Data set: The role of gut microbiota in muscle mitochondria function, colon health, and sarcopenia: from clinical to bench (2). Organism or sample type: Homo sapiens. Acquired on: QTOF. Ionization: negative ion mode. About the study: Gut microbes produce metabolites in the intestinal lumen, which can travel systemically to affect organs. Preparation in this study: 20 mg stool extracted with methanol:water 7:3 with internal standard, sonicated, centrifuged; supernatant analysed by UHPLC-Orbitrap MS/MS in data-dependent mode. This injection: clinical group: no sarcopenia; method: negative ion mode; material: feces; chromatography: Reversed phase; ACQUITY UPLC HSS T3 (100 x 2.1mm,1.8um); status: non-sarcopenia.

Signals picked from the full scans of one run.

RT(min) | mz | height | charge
4.38 | 157.087 | 2.0e3 | -
4.38 | 259.145 | 1.9e3 | -
4.39 | 361.129 | 2.5e4 | 1
4.39 | 424.124 | 3.5e3 | 1
4.39 | 450.016 | 2.8e3 | 1
4.39 | 163.040 | 2.1e3 | -
4.40 | 195.067 | 2.5e3 | -
4.40 | 447.204 | 1.9e3 | 1
4.41 | 235.000 | 2.0e4 | 1
4.41 | 278.990 | 1.9e4 | 1
4.41 | 174.997 | 4.2e3 | -
4.41 | 150.002 | 1.9e3 | -
4.42 | 187.098 | 1.3e4 | 1
4.42 | 245.139 | 2.5e3 | -
4.43 | 407.170 | 5.6e3 | 1
4.46 | 367.212 | 2.0e3 | 1
4.47 | 219.846 | 5.9e3 | 1
4.48 | 235.139 | 5.2e3 | 1
4.48 | 262.069 | 1.8e3 | 2
4.49 | 329.102 | 2.6e3 | 1
4.50 | 121.029 | 2.9e3 | -
4.53 | 241.014 | 7.4e3 | 1
4.53 | 341.103 | 3.4e3 | 1
4.53 | 213.019 | 3.0e3 | 1
4.54 | 243.030 | 1.7e4 | 1
4.54 | 466.208 | 1.9e3 | 1
4.60 | 257.819 | 4.6e3 | -
4.60 | 271.191 | 2.7e3 | 1
4.61 | 91.056 | 8.1e4 | 1
4.61 | 159.102 | 5.5e3 | 1
4.61 | 135.046 | 2.7e3 | -
4.62 | 317.150 | 2.3e4 | 1
4.62 | 380.146 | 2.0e3 | 1
4.63 | 255.822 | 4.5e3 | -
4.63 | 257.166 | 2.0e3 | -
4.64 | 445.189 | 6.8e3 | 1
4.67 | 391.139 | 1.8e3 | 1
4.68 | 257.129 | 2.6e3 | -
4.70 | 297.097 | 2.3e3 | -
4.70 | 382.161 | 1.8e3 | 1
4.72 | 625.278 | 5.4e3 | 1
4.73 | 589.303 | 3.2e5 | 1
4.73 | 652.298 | 5.2e4 | 1
4.73 | 687.270 | 9.0e3 | 1
4.73 | 283.118 | 4.3e3 | 1
4.73 | 545.312 | 3.7e3 | 1
4.73 | 243.124 | 5.4e3 | 1
4.74 | 61.989 | 7.9e3 | -
4.74 | 380.146 | 5.1e3 | 1
4.74 | 199.098 | 3.3e3 | -
4.74 | 907.458 | 2.0e3 | 1
4.75 | 317.150 | 9.7e3 | 1
4.75 | 405.155 | 6.5e3 | 1
4.75 | 445.189 | 2.2e3 | 1
4.77 | 392.134 | 4.0e3 | 1
4.77 | 329.139 | 2.4e3 | 1
4.83 | 545.202 | 3.9e3 | 1
4.84 | 619.311 | 1.7e3 | 1
4.85 | 407.280 | 3.9e4 | 1
4.85 | 443.256 | 7.6e3 | 1
4.85 | 470.275 | 6.3e3 | 1
4.85 | 470.228 | 2.3e3 | 1
4.86 | 387.184 | 4.6e3 | 1
4.86 | 445.189 | 3.1e3 | 1
4.89 | 466.208 | 3.2e3 | 1
4.92 | 201.113 | 1.2e4 | 1
4.92 | 297.133 | 2.2e3 | 1
4.97 | 536.321 | 2.6e3 | 1
4.99 | 160.842 | 5.7e3 | -
5.00 | 413.199 | 5.8e3 | 1
5.01 | 227.035 | 6.4e4 | 1
5.01 | 162.839 | 4.9e3 | -
5.01 | 226.027 | 3.4e3 | -
5.02 | 387.876 | 5.2e3 | 1
5.02 | 272.020 | 2.3e3 | -
5.03 | 407.279 | 9.9e3 | 1
5.03 | 201.113 | 3.1e3 | -
5.03 | 443.174 | 2.6e3 | 1
5.03 | 443.256 | 2.3e3 | 1
5.05 | 238.078 | 1.9e3 | 2
5.07 | 193.087 | 7.1e3 | 1
5.10 | 277.108 | 9.2e3 | 1
5.10 | 171.103 | 2.1e3 | -
5.14 | 219.845 | 5.9e3 | -
5.14 | 427.269 | 1.7e3 | 1
5.15 | 305.081 | 3.1e4 | 1
5.16 | 376.103 | 5.7e3 | 1
5.17 | 313.108 | 5.0e3 | 1
5.17 | 351.180 | 1.8e3 | -
5.17 | 447.204 | 2.5e3 | 1
5.19 | 115.077 | 2.2e3 | -
5.19 | 209.949 | 1.8e3 | -
5.22 | 277.108 | 1.1e4 | 1
5.22 | 441.240 | 3.2e3 | 1
5.23 | 405.264 | 2.2e4 | 1
5.23 | 465.284 | 1.8e3 | 1
5.25 | 197.808 | 9.4e3 | -
5.27 | 470.275 | 9.7e3 | 1
5.27 | 195.811 | 8.3e3 | -
5.27 | 492.256 | 2.1e3 | 1
